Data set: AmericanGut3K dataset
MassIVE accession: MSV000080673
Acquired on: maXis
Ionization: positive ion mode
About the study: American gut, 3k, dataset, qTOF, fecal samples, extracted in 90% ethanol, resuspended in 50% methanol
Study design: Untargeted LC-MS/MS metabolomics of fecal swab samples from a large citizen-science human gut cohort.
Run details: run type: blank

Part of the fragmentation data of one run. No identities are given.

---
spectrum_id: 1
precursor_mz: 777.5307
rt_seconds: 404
m_z: [259.170, 309.279, 362.920, 437.293, 619.039, 732.432, 735.491, 763.473, 773.575, 777.540]
intensity: [74, 90, 127, 80, 104, 70, 77, 77, 110, 999]

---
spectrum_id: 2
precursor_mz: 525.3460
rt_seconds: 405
m_z: [89.056, 117.092, 133.086, 164.924, 175.137, 315.287, 327.198, 509.412, 522.881, 525.349]
intensity: [95, 179, 370, 203, 197, 152, 173, 236, 104, 999]

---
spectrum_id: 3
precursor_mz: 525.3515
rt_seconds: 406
m_z: [117.090, 133.084, 183.208, 186.114, 191.134, 279.122, 313.202, 327.208, 509.417, 525.351]
intensity: [99, 146, 99, 99, 105, 95, 139, 143, 129, 999]

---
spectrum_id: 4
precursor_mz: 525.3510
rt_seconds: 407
m_z: [158.102, 175.132, 186.129, 215.144, 244.175, 297.093, 321.332, 509.397, 509.748, 525.354]
intensity: [87, 123, 72, 93, 174, 78, 123, 212, 72, 999]

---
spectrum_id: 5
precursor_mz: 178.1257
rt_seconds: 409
m_z: [91.051, 119.047, 136.073, 165.967, 178.125]
intensity: [68, 262, 53, 88, 999]

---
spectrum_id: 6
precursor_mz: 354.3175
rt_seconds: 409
m_z: [75.024, 129.070, 129.110, 230.138, 261.214, 331.297, 333.303, 349.329, 352.150, 354.321]
intensity: [308, 255, 234, 266, 308, 893, 330, 393, 266, 999]

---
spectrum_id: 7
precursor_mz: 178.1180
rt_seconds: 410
m_z: [91.052, 119.048, 137.107, 178.122]
intensity: [150, 105, 51, 999]

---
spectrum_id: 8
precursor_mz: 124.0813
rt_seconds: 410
m_z: [79.053, 121.023]
intensity: [999, 749]

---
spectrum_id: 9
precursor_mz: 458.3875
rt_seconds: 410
m_z: [131.028, 134.101, 135.115, 142.122, 157.102, 270.241, 271.219, 288.227, 288.256, 289.268]
intensity: [76, 84, 84, 62, 81, 999, 65, 84, 255, 65]

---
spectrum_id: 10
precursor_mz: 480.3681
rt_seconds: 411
m_z: [89.059, 168.043, 231.125, 262.894, 283.181, 292.226, 309.150, 417.067, 465.381, 480.366]
intensity: [136, 106, 87, 103, 148, 97, 112, 91, 166, 999]

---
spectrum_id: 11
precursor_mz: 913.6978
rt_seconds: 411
m_z: [255.228, 284.267, 392.717, 465.340, 573.273, 585.345, 857.230, 909.580, 909.753, 913.701]
intensity: [78, 228, 78, 76, 86, 76, 81, 78, 89, 999]

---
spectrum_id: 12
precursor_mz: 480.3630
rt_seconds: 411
m_z: [134.018, 135.123, 174.994, 207.032, 249.904, 290.173, 318.852, 349.151, 423.227, 465.377]
intensity: [274, 274, 231, 198, 231, 318, 231, 307, 263, 999]

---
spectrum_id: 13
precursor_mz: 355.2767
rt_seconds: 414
m_z: [99.064, 106.085, 131.089, 132.052, 216.894, 285.842, 311.184, 313.292, 331.311, 332.274]
intensity: [643, 254, 229, 271, 246, 237, 229, 381, 999, 237]

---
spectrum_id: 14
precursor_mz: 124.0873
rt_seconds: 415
m_z: [123.091, 124.039, 124.064, 124.085]
intensity: [113, 123, 37, 999]

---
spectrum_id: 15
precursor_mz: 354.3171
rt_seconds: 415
m_z: [95.015, 111.079, 141.115, 216.925, 217.162, 247.209, 331.299, 332.301, 352.313, 354.319]
intensity: [352, 176, 195, 170, 176, 195, 999, 289, 170, 521]

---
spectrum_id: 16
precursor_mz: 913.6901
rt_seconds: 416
m_z: [133.102, 149.132, 255.229, 283.265, 284.268, 415.348, 909.736, 910.622, 911.607, 913.694]
intensity: [52, 52, 57, 151, 145, 52, 97, 66, 88, 999]

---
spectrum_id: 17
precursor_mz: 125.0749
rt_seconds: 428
m_z: [83.060]
intensity: [999]

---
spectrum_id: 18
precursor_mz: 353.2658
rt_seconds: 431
m_z: [75.025, 107.053, 115.056, 151.073, 295.288, 313.281, 331.309, 332.303, 351.276, 353.269]
intensity: [85, 99, 166, 82, 219, 105, 263, 140, 85, 999]

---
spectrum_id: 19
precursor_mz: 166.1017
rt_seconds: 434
m_z: [124.087, 125.080, 143.969, 148.070, 148.087]
intensity: [999, 148, 78, 48, 51]

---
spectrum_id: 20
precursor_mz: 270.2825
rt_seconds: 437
m_z: [102.086, 123.117, 158.155, 191.179, 209.064, 222.146, 230.132, 270.281]
intensity: [111, 118, 67, 57, 54, 131, 71, 999]

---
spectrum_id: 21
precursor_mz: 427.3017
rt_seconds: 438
m_z: [189.021, 192.183, 232.072, 237.014, 291.101, 301.134, 315.127, 363.885, 425.216, 427.301]
intensity: [70, 55, 55, 78, 55, 62, 65, 55, 75, 999]

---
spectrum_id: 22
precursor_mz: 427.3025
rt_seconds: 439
m_z: [111.114, 118.091, 200.001, 205.194, 218.119, 301.114, 390.908, 425.218, 425.301, 427.306]
intensity: [51, 66, 56, 66, 63, 56, 53, 56, 74, 999]

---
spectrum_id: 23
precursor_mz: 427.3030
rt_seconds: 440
m_z: [83.022, 142.173, 184.880, 322.911, 354.181, 355.316, 369.344, 372.164, 409.273, 427.302]
intensity: [65, 112, 68, 52, 76, 52, 78, 60, 55, 999]

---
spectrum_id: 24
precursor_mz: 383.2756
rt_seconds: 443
m_z: [143.022, 162.015, 182.099, 185.116, 221.142, 242.040, 333.258, 339.253, 368.391, 383.281]
intensity: [52, 68, 44, 52, 50, 56, 68, 56, 60, 999]

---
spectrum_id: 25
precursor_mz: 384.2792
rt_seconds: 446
m_z: [77.006, 128.105, 208.935, 320.312, 359.339, 381.335, 382.445]
intensity: [433, 999, 471, 509, 396, 302, 829]

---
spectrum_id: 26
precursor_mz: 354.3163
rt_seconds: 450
m_z: [77.004, 147.086, 167.195, 264.262, 313.281, 314.298, 331.303, 332.312, 349.310, 354.315]
intensity: [91, 230, 147, 83, 163, 119, 999, 246, 111, 573]

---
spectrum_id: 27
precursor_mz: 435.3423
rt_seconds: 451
m_z: [80.946, 98.985, 100.989, 107.966, 117.000, 156.996, 266.105, 296.128, 379.134, 433.283]
intensity: [100, 999, 109, 94, 79, 112, 82, 94, 91, 151]

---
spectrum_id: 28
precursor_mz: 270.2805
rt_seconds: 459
m_z: [175.147, 182.083, 202.073, 219.166, 229.143, 231.108, 251.160]
intensity: [578, 999, 526, 999, 473, 578, 657]

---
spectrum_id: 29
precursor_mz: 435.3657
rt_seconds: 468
m_z: [98.983, 116.994, 165.087, 197.027, 249.005, 267.161, 335.175, 346.233, 417.359, 433.308]
intensity: [999, 170, 45, 55, 61, 76, 45, 61, 76, 67]

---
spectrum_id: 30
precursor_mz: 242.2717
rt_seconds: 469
m_z: [85.100, 109.100, 149.129, 172.207, 235.847]
intensity: [999, 430, 304, 468, 531]

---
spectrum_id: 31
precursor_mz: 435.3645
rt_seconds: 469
m_z: [98.983, 100.988, 116.998, 183.992, 267.166, 268.170, 312.078, 312.179, 368.326, 377.267]
intensity: [999, 44, 55, 38, 103, 44, 46, 38, 34, 50]

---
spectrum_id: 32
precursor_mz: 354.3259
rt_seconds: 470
m_z: [95.016, 117.077, 131.087, 135.084, 230.147, 313.298, 314.289, 331.300, 332.310, 333.300]
intensity: [81, 122, 83, 73, 89, 249, 68, 999, 79, 89]

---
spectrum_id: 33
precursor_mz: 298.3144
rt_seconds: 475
m_z: [81.072, 87.979, 99.115, 111.115, 133.085, 149.129, 229.122, 298.312]
intensity: [74, 85, 68, 68, 108, 82, 96, 999]

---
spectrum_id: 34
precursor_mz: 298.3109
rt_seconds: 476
m_z: [103.035, 161.116, 181.086, 184.888, 201.164, 214.224, 257.179, 266.131, 271.113, 298.312]
intensity: [76, 97, 73, 144, 70, 64, 67, 94, 73, 999]

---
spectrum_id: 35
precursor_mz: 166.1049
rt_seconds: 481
m_z: [83.058, 107.060, 124.087, 125.072, 148.092]
intensity: [141, 111, 999, 98, 121]

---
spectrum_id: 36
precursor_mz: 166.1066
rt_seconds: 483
m_z: [84.044, 122.078, 123.076, 124.087, 125.092, 148.083, 152.962]
intensity: [87, 77, 114, 999, 161, 114, 74]

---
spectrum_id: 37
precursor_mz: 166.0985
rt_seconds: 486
m_z: [124.085, 125.068, 142.962, 149.089, 166.096]
intensity: [591, 316, 110, 77, 999]

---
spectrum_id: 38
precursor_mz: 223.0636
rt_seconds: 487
m_z: [115.939, 155.972, 162.970, 174.993, 177.957, 183.141, 200.969, 207.037, 210.013, 223.060]
intensity: [138, 282, 154, 138, 383, 149, 213, 229, 159, 999]

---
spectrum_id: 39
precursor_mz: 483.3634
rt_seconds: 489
m_z: [162.908, 186.121, 240.881, 328.694, 367.328, 390.816, 424.051, 480.546, 481.584, 483.370]
intensity: [107, 103, 87, 103, 73, 70, 77, 70, 77, 999]

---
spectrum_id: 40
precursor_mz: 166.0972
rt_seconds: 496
m_z: [108.005, 124.087, 148.082, 149.077, 151.011, 166.099]
intensity: [94, 784, 87, 101, 74, 999]

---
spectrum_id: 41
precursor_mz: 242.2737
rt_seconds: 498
m_z: [85.106, 123.968, 161.135, 200.069, 226.182]
intensity: [999, 531, 616, 404, 553]

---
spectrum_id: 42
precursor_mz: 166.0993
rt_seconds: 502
m_z: [83.060, 124.086, 125.092, 149.067, 166.098]
intensity: [63, 517, 70, 45, 999]

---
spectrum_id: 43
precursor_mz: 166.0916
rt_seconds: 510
m_z: [83.061, 123.089, 124.087, 125.074, 126.093, 148.081]
intensity: [48, 51, 999, 75, 71, 46]

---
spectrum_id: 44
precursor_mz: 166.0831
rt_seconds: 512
m_z: [84.044, 122.099, 124.088, 125.070, 138.104]
intensity: [187, 129, 999, 147, 68]

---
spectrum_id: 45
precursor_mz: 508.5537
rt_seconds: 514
m_z: [97.100, 98.980, 99.080, 117.092, 183.137, 231.164, 256.265, 355.373, 451.390, 508.547]
intensity: [62, 56, 90, 161, 58, 45, 118, 45, 54, 999]

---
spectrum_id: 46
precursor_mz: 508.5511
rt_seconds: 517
m_z: [89.059, 117.094, 133.083, 167.167, 257.262, 285.296, 355.055, 494.390, 505.288, 506.331]
intensity: [590, 840, 727, 522, 817, 999, 545, 613, 704, 590]

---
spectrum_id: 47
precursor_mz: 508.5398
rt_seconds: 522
m_z: [99.119, 135.099, 197.150, 256.259, 271.291, 284.291, 446.059, 505.340, 507.038, 508.545]
intensity: [21, 21, 21, 74, 22, 32, 22, 21, 24, 999]

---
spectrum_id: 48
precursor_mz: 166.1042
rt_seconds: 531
m_z: [84.044, 107.065, 124.086, 125.070, 142.964, 148.087, 164.116]
intensity: [220, 91, 999, 150, 59, 138, 59]

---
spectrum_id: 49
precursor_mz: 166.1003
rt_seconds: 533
m_z: [83.059, 124.087, 125.071, 125.092, 130.056, 139.051, 147.042, 148.085, 150.097, 166.098]
intensity: [39, 699, 56, 48, 31, 50, 43, 29, 53, 999]

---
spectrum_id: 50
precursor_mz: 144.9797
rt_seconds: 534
m_z: [85.039, 103.049, 104.048, 121.967, 129.023, 131.964, 144.981]
intensity: [53, 44, 360, 999, 40, 48, 285]

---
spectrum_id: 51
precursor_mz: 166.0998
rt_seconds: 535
m_z: [82.063, 84.045, 124.086, 125.092, 148.085, 150.105, 166.097]
intensity: [47, 47, 999, 126, 43, 38, 977]

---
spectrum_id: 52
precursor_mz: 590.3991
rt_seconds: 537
m_z: [117.089, 133.082, 248.158, 310.310, 403.284, 459.352, 583.081, 587.554, 588.559, 590.405]
intensity: [142, 112, 129, 410, 152, 119, 115, 694, 274, 999]

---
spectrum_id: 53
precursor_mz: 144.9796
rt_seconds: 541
m_z: [87.021, 102.075, 103.953, 104.044, 121.966, 123.963, 131.927, 131.960, 133.964, 144.982]
intensity: [64, 105, 79, 209, 999, 99, 44, 145, 70, 428]

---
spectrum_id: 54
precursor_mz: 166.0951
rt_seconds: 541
m_z: [83.999, 84.049, 124.086, 125.080, 148.087, 149.081, 149.101, 163.088, 166.097]
intensity: [23, 46, 417, 39, 69, 32, 43, 44, 999]

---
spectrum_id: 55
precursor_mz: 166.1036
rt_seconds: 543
m_z: [84.045, 84.082, 85.038, 98.061, 124.047, 124.087, 125.087, 126.078, 148.089, 150.068]
intensity: [47, 38, 47, 54, 54, 999, 68, 45, 38, 50]

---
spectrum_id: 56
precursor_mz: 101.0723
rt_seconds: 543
m_z: [84.026, 101.070]
intensity: [98, 999]

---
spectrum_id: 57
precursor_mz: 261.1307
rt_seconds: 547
m_z: [149.055, 193.115, 203.176, 209.009, 220.187, 261.129]
intensity: [72, 62, 46, 82, 44, 999]

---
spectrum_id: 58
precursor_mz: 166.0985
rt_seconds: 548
m_z: [84.043, 85.039, 124.087, 125.083, 166.096]
intensity: [33, 97, 999, 107, 774]

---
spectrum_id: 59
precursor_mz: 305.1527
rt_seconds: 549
m_z: [137.072, 145.125, 183.171, 207.129, 212.238, 213.246, 293.094, 303.104, 303.142, 305.155]
intensity: [113, 61, 81, 123, 78, 68, 52, 129, 71, 999]

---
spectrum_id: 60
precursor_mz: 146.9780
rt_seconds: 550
m_z: [104.047, 105.044, 123.964, 130.030, 131.068, 133.966, 146.980]
intensity: [314, 94, 999, 41, 51, 91, 203]

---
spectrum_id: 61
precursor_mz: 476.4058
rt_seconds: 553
m_z: [98.984, 116.998, 151.074, 165.090, 167.067, 178.105, 431.353, 432.353, 473.344, 474.315]
intensity: [138, 98, 209, 125, 372, 111, 999, 185, 92, 136]

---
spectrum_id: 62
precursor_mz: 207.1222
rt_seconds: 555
m_z: [83.064, 124.090, 140.174, 148.088, 149.082, 150.064, 165.118, 167.082, 187.891, 207.121]
intensity: [92, 113, 65, 246, 65, 123, 277, 92, 89, 999]

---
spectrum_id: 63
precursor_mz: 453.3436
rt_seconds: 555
m_z: [122.058, 147.096, 147.119, 157.096, 181.086, 187.036, 205.118, 225.152, 346.805, 361.332]
intensity: [354, 236, 209, 300, 263, 999, 209, 236, 272, 254]

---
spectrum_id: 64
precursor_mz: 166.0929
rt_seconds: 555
m_z: [83.059, 84.043, 84.062, 85.037, 98.068, 99.055, 124.087, 125.088, 148.086, 149.089]
intensity: [64, 36, 40, 44, 35, 32, 999, 229, 83, 34]

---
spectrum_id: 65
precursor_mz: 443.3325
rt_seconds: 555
m_z: [107.966, 170.150, 231.052, 270.252, 277.092, 290.293, 383.179, 399.228, 425.321, 443.330]
intensity: [117, 52, 52, 61, 63, 65, 69, 67, 54, 999]

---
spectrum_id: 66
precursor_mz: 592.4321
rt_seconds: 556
m_z: [233.176, 236.237, 283.267, 310.313, 311.293, 327.332, 589.373, 589.409, 590.426, 592.425]
intensity: [276, 201, 350, 409, 204, 240, 204, 334, 250, 999]

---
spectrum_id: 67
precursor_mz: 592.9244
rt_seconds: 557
m_z: [236.235, 254.246, 283.265, 310.309, 311.292, 312.302, 327.332, 576.572, 590.048, 592.926]
intensity: [236, 185, 189, 189, 291, 177, 252, 315, 193, 999]

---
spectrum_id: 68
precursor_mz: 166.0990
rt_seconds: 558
m_z: [83.058, 84.044, 95.074, 123.090, 124.086, 125.085, 147.094, 148.086, 166.098]
intensity: [27, 28, 43, 28, 582, 89, 35, 49, 999]

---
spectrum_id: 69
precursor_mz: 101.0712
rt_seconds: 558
m_z: [100.040, 100.075, 101.070]
intensity: [60, 131, 999]

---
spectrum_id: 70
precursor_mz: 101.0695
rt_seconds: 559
m_z: [100.075, 101.041, 101.069]
intensity: [188, 66, 999]

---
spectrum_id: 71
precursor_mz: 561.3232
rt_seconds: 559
m_z: [282.281, 299.306, 310.310, 327.329, 344.782, 487.155, 559.124, 559.382, 559.516, 561.326]
intensity: [999, 96, 487, 61, 83, 68, 73, 564, 205, 529]

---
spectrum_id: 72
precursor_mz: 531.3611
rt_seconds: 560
m_z: [89.053, 169.035, 175.132, 190.896, 208.910, 246.809, 282.288, 352.844, 529.337, 529.372]
intensity: [743, 883, 999, 976, 999, 743, 720, 767, 720, 999]

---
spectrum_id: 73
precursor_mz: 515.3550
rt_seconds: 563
m_z: [151.045, 177.116, 181.867, 268.834, 288.151, 305.147, 328.195, 509.104, 513.354, 515.353]
intensity: [90, 104, 90, 87, 98, 118, 78, 72, 104, 999]

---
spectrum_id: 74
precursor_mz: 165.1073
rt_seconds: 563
m_z: [84.041, 86.058, 124.087, 125.070, 135.052, 136.062, 137.026, 148.085, 149.094]
intensity: [92, 67, 999, 35, 54, 48, 67, 142, 65]

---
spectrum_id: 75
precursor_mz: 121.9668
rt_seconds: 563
m_z: [83.059, 121.966]
intensity: [95, 999]

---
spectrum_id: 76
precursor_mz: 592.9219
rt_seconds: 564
m_z: [224.239, 236.239, 252.272, 264.270, 310.308, 311.306, 576.573, 589.437, 590.406, 592.918]
intensity: [216, 413, 211, 286, 178, 216, 385, 183, 338, 999]

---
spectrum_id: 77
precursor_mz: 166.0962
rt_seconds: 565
m_z: [83.058, 84.046, 109.001, 122.071, 123.088, 124.086, 125.086, 148.085, 149.073, 166.097]
intensity: [15, 26, 14, 17, 14, 435, 47, 26, 29, 999]

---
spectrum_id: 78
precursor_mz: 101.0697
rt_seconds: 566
m_z: [88.097, 101.071]
intensity: [62, 999]

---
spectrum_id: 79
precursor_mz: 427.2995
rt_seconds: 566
m_z: [90.974, 135.082, 152.006, 155.112, 257.078, 262.071, 385.175, 385.252, 425.244, 427.298]
intensity: [89, 77, 68, 92, 59, 86, 59, 68, 77, 999]

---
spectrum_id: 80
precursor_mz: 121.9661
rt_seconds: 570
m_z: [82.065, 83.061, 103.953, 121.966]
intensity: [52, 46, 59, 999]

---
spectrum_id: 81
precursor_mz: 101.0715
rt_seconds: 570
m_z: [100.071, 101.070]
intensity: [33, 999]

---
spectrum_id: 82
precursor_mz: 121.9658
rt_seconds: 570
m_z: [106.063, 121.967]
intensity: [48, 999]

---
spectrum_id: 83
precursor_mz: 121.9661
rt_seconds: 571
m_z: [105.069, 121.965]
intensity: [36, 999]

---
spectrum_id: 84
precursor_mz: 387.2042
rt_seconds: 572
m_z: [80.946, 216.927, 219.126, 225.043, 339.332, 341.182, 341.204, 385.252, 385.285, 387.202]
intensity: [76, 80, 86, 111, 99, 57, 67, 375, 274, 999]

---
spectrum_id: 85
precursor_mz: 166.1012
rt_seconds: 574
m_z: [80.939, 84.046, 123.098, 124.087, 125.086, 126.088, 131.049, 148.085, 149.070, 166.097]
intensity: [18, 27, 30, 422, 99, 17, 14, 28, 16, 999]

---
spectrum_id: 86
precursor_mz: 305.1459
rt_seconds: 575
m_z: [80.949, 91.057, 104.991, 113.063, 140.068, 189.103, 303.142]
intensity: [277, 494, 337, 409, 313, 313, 999]

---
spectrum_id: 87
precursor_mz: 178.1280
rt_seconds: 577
m_z: [97.078, 139.087, 150.066, 152.067, 160.101, 162.088]
intensity: [913, 656, 999, 885, 885, 685]

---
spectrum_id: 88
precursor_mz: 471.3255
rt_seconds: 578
m_z: [103.050, 148.009, 244.295, 304.133, 450.308, 468.332, 468.418, 469.285, 469.360, 471.326]
intensity: [60, 63, 63, 50, 45, 37, 35, 41, 69, 999]

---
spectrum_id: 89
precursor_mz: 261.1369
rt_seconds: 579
m_z: [90.978, 149.106, 204.006, 245.132, 259.197]
intensity: [999, 560, 390, 439, 804]

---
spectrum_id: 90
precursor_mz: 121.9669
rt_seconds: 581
m_z: [121.072, 121.965, 122.072]
intensity: [38, 999, 87]

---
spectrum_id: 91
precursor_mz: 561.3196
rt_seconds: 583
m_z: [115.076, 168.023, 282.275, 310.314, 558.049, 559.334, 559.383, 559.513, 559.606, 561.324]
intensity: [90, 90, 178, 239, 87, 207, 807, 387, 114, 999]

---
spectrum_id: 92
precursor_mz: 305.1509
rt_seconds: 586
m_z: [80.949, 91.054, 155.966, 178.007, 190.019, 212.234, 264.977, 290.145, 303.139]
intensity: [356, 274, 397, 356, 999, 657, 342, 328, 315]

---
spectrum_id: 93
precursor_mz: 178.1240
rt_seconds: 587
m_z: [91.053, 119.048, 125.071, 150.037, 178.122]
intensity: [62, 169, 93, 72, 999]

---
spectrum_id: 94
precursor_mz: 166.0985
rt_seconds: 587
m_z: [84.045, 96.122, 124.087, 125.086, 166.098]
intensity: [38, 46, 526, 120, 999]

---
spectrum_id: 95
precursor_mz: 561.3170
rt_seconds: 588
m_z: [97.062, 168.041, 226.004, 282.276, 298.994, 299.303, 310.307, 438.998, 559.381, 559.521]
intensity: [60, 112, 76, 181, 69, 65, 105, 60, 999, 262]

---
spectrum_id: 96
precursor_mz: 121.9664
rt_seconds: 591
m_z: [80.938, 121.966]
intensity: [33, 999]

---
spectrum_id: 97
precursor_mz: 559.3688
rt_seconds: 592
m_z: [195.131, 242.287, 318.306, 389.007, 464.991, 473.279, 515.317, 521.524, 556.416, 557.356]
intensity: [714, 775, 632, 571, 550, 591, 754, 571, 591, 999]

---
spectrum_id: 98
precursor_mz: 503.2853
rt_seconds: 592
m_z: [158.968, 163.058, 374.838, 481.822, 500.341, 501.155, 501.308, 501.335, 501.383, 503.280]
intensity: [53, 63, 51, 56, 56, 74, 74, 58, 81, 999]

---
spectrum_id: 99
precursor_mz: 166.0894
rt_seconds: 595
m_z: [83.058, 84.043, 120.078, 124.087, 125.073, 141.970, 148.083]
intensity: [31, 34, 39, 999, 63, 29, 50]

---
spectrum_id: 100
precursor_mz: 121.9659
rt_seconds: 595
m_z: [95.083, 120.101, 121.966]
intensity: [38, 33, 999]
